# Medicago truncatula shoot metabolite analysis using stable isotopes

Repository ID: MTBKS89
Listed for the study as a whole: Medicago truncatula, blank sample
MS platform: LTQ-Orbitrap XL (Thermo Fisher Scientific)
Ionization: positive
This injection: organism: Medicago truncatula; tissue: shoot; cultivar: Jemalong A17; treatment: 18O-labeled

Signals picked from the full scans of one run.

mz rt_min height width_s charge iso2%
102.055 11.03 6.0e5 17 - -
293.055 11.03 4.4e5 70 - -
103.050 11.03 2.4e5 541 - -
235.181 11.03 1.6e5 26 1 -
211.097 11.03 1.4e5 442 - -
187.127 11.03 1.1e5 239 - -
130.050 11.16 2.6e5 17 1 -
195.088 11.19 4.9e5 12 - -
263.088 11.19 3.3e5 17 1 4
144.542 11.26 5.4e5 11 - -
133.061 11.32 4.6e5 24 - -
253.066 11.32 1.1e5 83 - -
195.088 11.35 6.7e5 24 - -
118.086 11.41 1.1e5 20 - -
333.125 11.44 6.1e5 16 2 -
254.160 11.44 4.1e5 64 1 6
417.197 11.44 3.9e5 13 1 10
325.113 11.44 2.8e5 11 1 13
324.134 11.44 1.6e5 18 2 -
316.062 11.44 1.4e5 16 - -
533.224 11.44 1.4e5 13 2 -
231.078 11.44 1.3e5 7 - -
231.089 11.44 1.3e5 13 - -
443.653 11.44 1.2e5 13 - -
231.090 11.44 1.2e5 11 - -
678.204 11.44 1.1e5 15 1 19
501.150 11.47 6.2e5 32 1 -
247.058 11.47 5.8e5 16 1 8
470.109 11.47 4.7e5 18 1 11
444.157 11.47 4.2e5 13 2 -
441.155 11.47 3.4e5 20 1 26
434.224 11.47 3.2e5 11 1 11
428.182 11.47 2.4e5 11 2 -
644.266 11.47 2.3e5 11 2 -
340.109 11.47 1.9e5 15 2 -
548.204 11.47 1.6e5 11 2 -
669.257 11.47 1.4e5 11 1 17
438.167 11.47 1.3e5 13 2 -
371.155 11.50 5.2e5 13 1 11
461.162 11.50 3.6e5 16 1 10
518.140 11.50 3.3e5 26 1 12
127.039 11.50 3.2e5 20 1 -
229.078 11.50 1.7e5 38 2 -
169.036 11.53 1.1e5 11 - -
153.547 11.56 6.3e5 64 - -
326.145 11.56 1.5e5 20 1 -
308.019 11.59 1.2e5 84 - -
299.072 11.59 1.1e5 85 - -
144.542 11.62 5.5e5 18 - -
308.086 11.72 7.0e5 10 2 -
307.083 11.72 4.7e5 10 2 -
309.088 11.72 4.1e5 10 2 -
615.164 11.72 1.2e5 10 1 54
269.123 11.76 4.3e5 10 1 5
107.070 11.76 1.5e5 12 - -
172.119 11.79 1.1e5 12 - -
195.088 11.82 6.1e5 84 - -
133.061 11.82 4.8e5 29 - -
436.343 11.89 2.9e5 132 - -
322.107 11.96 5.1e5 13 1 12
371.316 11.96 1.2e5 1764 - -
249.108 11.96 1.0e5 13 - -
132.102 12.03 6.2e5 6 - -
125.986 12.03 3.8e5 37 - -
173.140 12.03 2.5e5 11 1 11
392.288 12.11 1.4e5 952 - -
176.055 12.14 1.4e5 15 - -
171.992 12.14 1.3e5 57 - -
221.092 12.18 3.6e5 15 1 -
312.129 12.25 6.5e5 13 1 11
317.084 12.25 3.1e5 13 1 11
295.102 12.25 1.5e5 15 1 -
391.285 12.28 4.9e5 2138 - -
284.124 12.32 6.0e5 6 - -
170.081 12.32 1.8e5 10 - -
426.197 12.32 1.8e5 10 1 10
190.071 12.32 1.7e5 12 - -
326.145 12.32 1.7e5 10 1 -
166.072 12.35 3.4e5 10 - -
245.077 12.35 2.9e5 10 - -
132.100 12.35 2.7e5 8 - -
113.035 12.35 2.1e5 10 - -
393.137 12.39 5.6e5 6 1 -
502.250 12.39 4.2e5 8 - -
229.155 12.39 4.1e5 30 1 -
205.055 12.39 1.8e5 6 - -
162.047 12.39 1.1e5 10 - -
162.090 12.42 6.5e5 10 1 -
160.086 12.42 2.6e5 10 - -
184.072 12.42 2.4e5 8 - -
767.246 12.42 1.3e5 8 - -
253.128 12.42 1.2e5 8 - -
784.273 12.42 1.1e5 6 - -
249.054 12.42 1.0e5 12 - -
269.161 12.45 6.6e5 8 1 -
182.081 12.45 5.6e5 6 - -
266.096 12.45 3.7e5 8 - -
273.095 12.45 3.2e5 8 1 14
268.139 12.45 2.9e5 8 1 14
296.171 12.45 2.1e5 8 - -
431.214 12.45 1.5e5 8 - -
193.132 12.48 2.0e5 5 - -
267.145 12.48 2.0e5 7 - -
346.055 12.48 2.0e5 7 - -
227.139 12.48 1.3e5 13 1 -
627.176 12.51 6.4e5 7 1 90
631.184 12.51 1.5e5 7 - -
333.065 12.51 1.1e5 5 - -
188.056 12.54 4.3e5 12 1 11
324.143 12.54 2.0e5 7 - -
346.125 12.54 1.4e5 7 - -
210.037 12.54 1.3e5 11 - -
122.610 12.54 1.1e5 7 - -
244.213 12.54 1.0e5 5 - -
239.113 12.60 1.9e5 10 - -
284.171 12.60 1.5e5 8 - -
233.150 12.60 1.2e5 9 - -
256.139 12.60 1.1e5 8 - -
261.095 12.60 1.1e5 8 - -
165.055 12.62 2.8e5 9 - -
183.085 12.62 2.3e5 9 - -
301.103 12.62 1.2e5 9 - -
184.086 12.62 1.0e5 9 - -
249.061 12.65 2.9e5 9 1 8
195.539 12.65 2.8e5 16 2 -
297.058 12.65 2.3e5 16 1 -
276.080 12.65 2.0e5 16 - -
113.023 12.65 1.9e5 9 - -
320.134 12.65 1.9e5 12 1 -
358.114 12.65 1.5e5 7 - -
277.081 12.65 1.0e5 14 - -
217.071 12.68 2.6e5 17 1 -
348.165 12.68 1.6e5 7 - -
476.145 12.68 1.2e5 18 2 -
414.234 12.71 1.3e5 9 - -
349.045 12.75 3.4e5 16 1 -
349.053 12.75 3.2e5 16 1 -
176.092 12.75 2.9e5 11 - -
664.230 12.75 1.4e5 31 1 -
166.073 12.75 1.0e5 7 - -
643.170 12.77 6.8e5 13 1 20
356.156 12.77 6.2e5 13 1 10
121.065 12.77 5.5e5 9 1 -
175.026 12.77 5.0e5 14 2 -
330.071 12.77 4.4e5 13 2 -
621.188 12.77 4.1e5 7 1 17
659.135 12.77 3.8e5 13 1 19
231.050 12.77 2.8e5 14 1 -
448.182 12.77 2.4e5 7 1 -
184.031 12.77 2.0e5 14 2 -
300.166 12.77 1.6e5 11 - -
355.062 12.77 1.5e5 16 - -
262.038 12.77 1.4e5 20 - -
283.139 12.77 1.3e5 9 - -
329.122 12.77 1.2e5 14 - -
305.087 12.83 4.1e5 9 1 -
666.246 12.83 2.3e5 16 1 22
327.069 12.83 1.8e5 7 - -
143.034 12.83 1.0e5 9 - -
649.219 12.87 1.7e5 16 1 19
340.073 12.87 1.4e5 7 - -
447.160 12.87 1.2e5 8 - -
671.201 12.87 1.1e5 9 - -
388.182 12.90 3.6e5 10 1 9
393.137 12.90 2.0e5 8 - -
241.096 12.90 1.4e5 10 - -
371.155 12.90 1.2e5 10 - -
237.087 12.90 1.1e5 10 - -
166.555 12.93 3.4e5 12 2 -
145.050 12.93 2.4e5 8 - -
337.081 12.93 1.5e5 12 1 12
344.098 12.93 1.3e5 8 - -
527.232 12.93 1.2e5 10 1 28
217.107 12.96 5.9e5 10 1 6
298.186 12.96 5.0e5 12 1 16
358.171 12.96 1.1e5 8 - -
324.100 13.00 3.0e5 8 - -
269.102 13.00 2.3e5 8 - -
152.057 13.03 1.5e5 8 - -
137.046 13.03 1.2e5 11 - -
269.088 13.07 1.5e5 11 - -
190.071 13.10 2.1e5 11 - -
258.145 13.14 3.0e5 11 - -
468.154 13.14 2.8e5 9 1 -
296.171 13.14 1.9e5 33 1 -
170.092 13.17 3.8e5 11 - -
284.134 13.17 2.2e5 11 1 -
286.138 13.17 1.4e5 11 - -
289.090 13.17 1.2e5 11 - -
240.134 13.21 1.9e5 11 - -
273.095 13.25 3.5e5 26 1 18
268.139 13.25 3.4e5 26 1 13
232.980 13.25 1.8e5 106 1 -
335.131 13.25 1.5e5 11 - -
261.145 13.25 1.2e5 11 - -
358.207 13.25 1.2e5 11 - -
160.108 13.28 5.1e5 10 1 -
314.183 13.28 1.3e5 12 1 -
241.096 13.32 2.7e5 9 1 -
239.091 13.32 2.1e5 11 1 -
237.087 13.32 1.4e5 11 1 -
203.139 13.32 1.4e5 9 - -
195.088 13.35 4.6e5 24 - -
282.155 13.38 6.9e5 15 1 11
287.110 13.38 2.7e5 15 1 16
781.262 13.38 1.7e5 10 1 23
229.107 13.38 1.4e5 12 - -
177.091 13.38 1.3e5 10 - -
803.244 13.38 1.1e5 10 1 26
402.198 13.40 4.5e5 8 1 7
366.170 13.40 2.2e5 8 1 22
798.289 13.40 2.1e5 10 1 21
407.153 13.40 1.3e5 8 - -
189.124 13.40 1.1e5 10 - -
196.155 13.43 2.8e5 10 1 -
272.124 13.43 2.7e5 12 1 -
328.083 13.43 2.5e5 8 - -
144.048 13.43 2.3e5 8 - -
151.097 13.43 1.5e5 10 - -
307.122 13.43 1.4e5 10 - -
306.107 13.45 2.9e5 6 - -
306.095 13.45 2.8e5 8 1 -
306.093 13.45 2.0e5 8 - -
181.074 13.45 1.7e5 9 2 -
538.128 13.45 1.1e5 9 1 67
352.138 13.48 1.9e5 9 1 -
195.088 13.52 4.8e5 15 - -
320.109 13.52 2.7e5 9 - -
254.161 13.52 1.6e5 9 - -
167.013 13.55 3.1e5 114 1 -
194.118 13.55 1.3e5 19 - -
470.031 13.59 1.7e5 9 1 -
298.150 13.59 1.4e5 11 - -
173.562 13.66 2.0e5 8 - -
249.134 13.66 1.2e5 10 - -
284.171 13.69 6.3e5 10 1 8
160.555 13.69 5.7e5 6 1 4
282.155 13.69 4.9e5 10 1 10
310.186 13.69 4.4e5 10 1 11
312.202 13.69 4.3e5 10 1 8
145.050 13.69 4.0e5 8 - -
105.091 13.69 2.6e5 10 - -
264.105 13.69 2.5e5 8 - -
265.129 13.69 1.3e5 12 - -
271.153 13.69 1.0e5 10 - -
285.083 13.72 4.3e5 9 1 8
375.160 13.72 2.6e5 7 2 -
151.549 13.76 6.6e5 9 2 -
575.258 13.76 6.0e5 7 2 -
354.149 13.76 5.3e5 7 2 -
529.181 13.76 5.1e5 9 1 14
498.140 13.76 3.4e5 9 1 12
243.094 13.76 2.7e5 9 2 -
469.187 13.76 2.4e5 7 1 20
489.193 13.76 2.4e5 7 - -
546.172 13.76 2.3e5 9 1 11
472.188 13.76 1.5e5 7 - -
361.133 13.76 1.5e5 7 - -
462.255 13.76 1.4e5 7 - -
268.176 13.76 1.3e5 9 - -
267.082 13.76 1.2e5 13 - -
250.078 13.76 1.2e5 9 - -
385.171 13.76 1.2e5 7 - -
445.229 13.76 1.1e5 7 - -
261.074 13.76 1.0e5 9 - -
234.103 13.76 1.0e5 7 2 -
151.549 13.78 7.0e5 7 2 -
160.555 13.78 6.5e5 11 2 -
145.050 13.78 4.7e5 10 1 -
172.063 13.78 4.6e5 13 2 -
322.035 13.78 1.2e5 13 - -
313.088 13.78 1.2e5 13 1 -
195.088 13.81 4.7e5 13 - -
307.070 13.81 4.3e5 13 1 7
364.123 13.81 3.5e5 10 - -
180.088 13.81 1.4e5 6 - -
462.168 13.85 3.9e5 10 1 17
460.164 13.85 1.8e5 10 1 -
261.156 13.85 1.2e5 10 1 -
190.071 13.88 1.4e5 10 - -
153.041 13.92 3.1e5 6 1 -
300.166 13.95 5.9e5 8 1 -
383.131 13.95 3.6e5 8 1 -
372.129 13.95 2.8e5 8 - -
158.081 13.95 2.5e5 10 - -
121.086 13.95 1.5e5 8 - -
342.116 13.95 1.5e5 10 1 -
138.055 13.95 1.3e5 15 - -
283.139 13.95 1.1e5 8 - -
269.088 13.98 4.8e5 10 1 -
300.108 13.98 4.0e5 15 1 8
320.134 13.98 1.9e5 10 - -
291.070 13.98 1.7e5 10 - -
100.112 13.98 1.6e5 10 - -
102.034 14.02 3.1e5 38 - -
211.072 14.02 2.5e5 13 1 6
275.110 14.05 6.1e5 20 1 -
298.186 14.05 5.4e5 17 1 -
195.088 14.05 4.8e5 17 - -
270.155 14.05 4.0e5 17 1 4
232.980 14.05 2.3e5 15 - -
267.144 14.05 1.8e5 11 1 -
131.129 14.05 1.5e5 9 - -
289.126 14.05 1.2e5 11 - -
166.555 14.05 1.2e5 20 - -
286.140 14.09 3.0e5 13 1 -
222.080 14.09 1.7e5 9 - -
462.168 14.13 2.3e5 11 1 18
263.095 14.13 1.8e5 9 1 -
261.091 14.13 1.7e5 9 - -
328.161 14.13 1.3e5 11 1 -
460.164 14.13 1.2e5 11 1 -
317.121 14.13 1.0e5 9 - -
340.197 14.13 1.0e5 9 - -
308.134 14.20 5.2e5 11 1 -
336.166 14.20 1.4e5 11 1 -
369.140 14.24 3.7e5 11 1 11
386.166 14.24 3.1e5 11 1 14
391.122 14.24 2.4e5 11 - -
299.159 14.27 7.1e5 9 1 5
344.217 14.27 3.7e5 9 1 -
137.106 14.27 2.4e5 9 - -
319.137 14.27 2.1e5 11 1 -
297.155 14.27 1.4e5 9 - -
297.109 14.27 1.2e5 9 - -
312.129 14.31 4.6e5 8 1 11
263.097 14.31 1.7e5 8 - -
317.085 14.31 1.6e5 8 - -
120.021 14.31 1.2e5 13 - -
202.987 14.31 1.1e5 11 - -
249.061 14.31 1.1e5 8 - -
342.140 14.34 1.8e5 8 - -
151.549 14.34 1.5e5 8 - -
160.555 14.34 1.4e5 10 - -
245.100 14.34 1.0e5 10 - -
144.048 14.41 6.4e5 6 1 2
327.069 14.41 6.2e5 10 1 7
305.087 14.41 4.0e5 10 1 7
391.088 14.41 2.8e5 10 1 9
245.096 14.41 2.7e5 8 1 29
402.234 14.41 1.3e5 10 - -
143.034 14.41 1.3e5 10 - -
192.534 14.41 1.2e5 10 - -
372.187 14.41 1.1e5 8 - -
181.026 14.41 1.0e5 8 - -
438.143 14.44 2.5e5 8 - -
361.140 14.48 1.6e5 8 - -
185.544 14.51 3.1e5 11 2 -
111.044 14.51 3.1e5 11 - -
458.190 14.51 3.0e5 8 1 -
336.166 14.51 3.0e5 8 1 -
273.097 14.51 2.7e5 11 1 -
255.087 14.51 2.3e5 11 - -
456.185 14.51 1.8e5 8 1 -
375.060 14.51 1.3e5 8 - -
269.125 14.58 2.0e5 11 1 -
324.129 14.58 1.4e5 11 - -
121.086 14.58 1.3e5 11 - -
307.081 14.62 1.1e5 11 - -
590.221 14.70 1.6e5 11 - -
350.152 14.70 1.1e5 9 - -
237.087 14.73 1.2e5 10 - -
120.081 14.77 5.2e5 8 - -
195.088 14.77 5.1e5 68 - -
167.013 14.77 3.4e5 134 - -
314.181 14.77 2.2e5 10 - -
342.213 14.77 1.5e5 10 - -
297.155 14.77 1.0e5 10 - -
470.187 14.77 1.0e5 8 - -
319.137 14.80 7.2e5 20 - -
341.157 14.80 2.9e5 10 - -
289.092 14.80 2.5e5 10 - -
325.113 14.80 1.0e5 10 - -
185.544 14.80 1.0e5 10 - -
456.187 14.83 3.7e5 7 1 -
421.168 14.83 3.1e5 7 1 -
410.193 14.83 2.5e5 7 1 25
167.083 14.83 1.8e5 6 - -
166.091 14.86 4.4e5 11 1 76
149.060 14.86 4.2e5 9 - -
331.166 14.86 3.7e5 7 1 -
166.081 14.86 3.6e5 9 - -
166.078 14.86 2.4e5 7 - -
103.054 14.86 2.4e5 9 - -
250.039 14.86 2.1e5 9 - -
534.192 14.86 1.7e5 7 - -
492.190 14.86 1.5e5 9 - -
131.049 14.86 1.4e5 7 - -
369.113 14.86 1.1e5 7 - -
547.251 14.89 5.1e5 7 1 -
462.234 14.89 3.0e5 11 1 -
167.084 14.89 2.8e5 9 - -
345.070 14.89 2.1e5 11 1 -
556.364 14.89 1.5e5 9 1 -
382.171 14.92 5.8e5 7 1 -
454.171 14.92 4.5e5 9 1 -
526.243 14.92 3.5e5 7 - -
404.153 14.92 3.0e5 9 - -
524.238 14.92 2.2e5 7 - -
220.118 14.92 1.3e5 7 - -
